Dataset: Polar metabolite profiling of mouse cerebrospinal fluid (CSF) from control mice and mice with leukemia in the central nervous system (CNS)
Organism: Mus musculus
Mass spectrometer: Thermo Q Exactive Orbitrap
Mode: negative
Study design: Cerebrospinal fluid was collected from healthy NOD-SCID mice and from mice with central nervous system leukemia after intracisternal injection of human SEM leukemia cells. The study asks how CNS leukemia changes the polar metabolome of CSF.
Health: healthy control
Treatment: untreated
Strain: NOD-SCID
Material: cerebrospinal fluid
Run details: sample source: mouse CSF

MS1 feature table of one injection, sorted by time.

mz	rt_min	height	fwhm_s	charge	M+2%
122.025	2.53	1.0e6	83	-	-
393.050	2.53	1.0e6	26	1	-
123.010	2.53	7.4e5	10	-	-
105.046	2.53	7.3e5	29	-	-
150.043	2.53	7.1e5	30	-	-
134.049	2.53	6.8e5	16	-	-
515.982	2.56	3.7e6	37	-	-
151.040	2.56	2.6e6	11	1	-
133.041	2.56	2.5e6	32	-	-
149.000	2.56	9.5e5	13	-	-
136.017	2.56	6.5e5	11	-	-
172.025	2.56	6.3e5	13	-	-
135.098	2.56	5.1e5	18	-	-
95.025	2.56	4.8e5	24	-	-
317.052	2.58	2.0e6	20	-	-
329.052	2.58	8.5e5	20	-	-
121.030	2.61	1.0e6	11	-	-
85.030	2.61	9.7e5	43	-	-
148.062	2.61	6.0e5	16	-	-
91.022	2.64	2.6e6	13	-	-
171.012	2.64	1.5e6	14	-	-
80.965	2.64	1.3e6	83	-	-
516.985	2.64	8.7e5	35	-	-
483.023	2.66	8.1e5	24	-	-
219.176	2.66	4.5e5	94	-	-
355.031	2.69	7.0e5	16	1	-
182.987	2.69	5.7e5	18	-	-
398.971	2.69	4.6e5	18	-	-
381.982	2.72	2.4e6	13	1	12
225.040	2.72	2.0e6	11	1	6
139.007	2.72	9.5e5	21	-	-
279.015	2.72	8.4e5	12	-	-
226.036	2.72	8.1e5	26	1	-
181.062	2.72	6.3e5	78	-	-
149.001	2.72	6.3e5	6	-	-
173.018	2.72	5.3e5	48	-	-
545.974	2.72	5.3e5	19	-	-
166.015	2.72	4.5e5	89	-	-
353.052	2.73	2.1e6	16	-	-
129.019	2.74	3.3e6	34	1	-
115.040	2.74	2.8e6	8	-	-
222.027	2.74	7.9e5	22	-	-
477.008	2.74	7.3e5	21	-	-
178.981	2.74	5.5e5	26	-	-
253.036	2.74	4.4e5	26	-	-
148.041	2.77	1.5e6	11	1	-
178.985	2.77	1.3e6	32	-	-
180.996	2.77	8.2e5	62	-	-
209.003	2.80	2.3e6	6	-	-
197.009	2.80	2.0e6	18	-	-
98.025	2.80	1.4e6	27	-	-
131.071	2.80	1.3e6	30	-	-
178.984	2.80	1.2e6	30	-	-
179.056	2.80	7.5e5	5	-	-
148.987	2.80	6.2e5	11	-	-
139.023	2.80	5.1e5	51	-	-
410.960	2.80	4.8e5	16	1	5
271.003	2.80	4.6e5	8	-	-
446.939	2.80	4.4e5	48	-	-
154.998	2.82	1.8e6	11	-	-
295.010	2.82	1.1e6	18	1	-
149.994	2.82	8.3e5	26	-	-
144.030	2.82	5.8e5	24	-	-
160.062	2.82	4.9e5	102	-	-
133.051	2.82	4.7e5	16	-	-
284.024	2.82	4.5e5	22	-	-
170.001	2.85	5.4e6	16	1	-
220.019	2.85	4.4e6	81	-	-
151.998	2.85	1.2e6	75	-	-
261.937	2.85	1.2e6	15	-	-
549.951	2.85	9.7e5	24	-	-
413.943	2.85	9.6e5	21	-	-
447.024	2.85	5.0e5	19	1	-
127.051	2.85	4.4e5	18	-	-
115.040	2.88	4.4e6	10	-	-
149.000	2.88	7.0e5	14	-	-
126.012	2.88	6.3e5	14	-	-
186.041	2.88	5.3e5	26	-	-
209.003	2.90	2.6e6	8	-	-
171.999	2.90	2.0e6	13	-	-
138.002	2.90	2.0e6	6	-	-
310.003	2.90	1.7e6	14	-	-
240.052	2.90	5.7e5	27	-	-
165.056	2.90	5.6e5	14	-	-
447.004	2.90	5.2e5	37	-	-
123.056	2.93	4.6e6	14	-	-
647.991	2.93	5.8e5	27	-	-
84.009	2.93	5.1e5	93	-	-
161.989	2.96	4.6e6	84	1	-
136.994	2.96	2.5e6	88	-	-
364.062	2.96	2.2e6	27	-	-
89.024	2.96	2.0e6	43	-	-
468.954	2.96	1.6e6	24	1	-
149.000	2.96	8.8e5	8	-	-
133.995	2.96	8.3e5	65	-	-
155.035	2.96	7.4e5	53	-	-
265.035	2.96	7.3e5	19	-	-
165.993	2.96	7.2e5	67	-	-
335.042	2.96	5.7e5	19	-	-
327.036	2.96	5.2e5	30	-	-
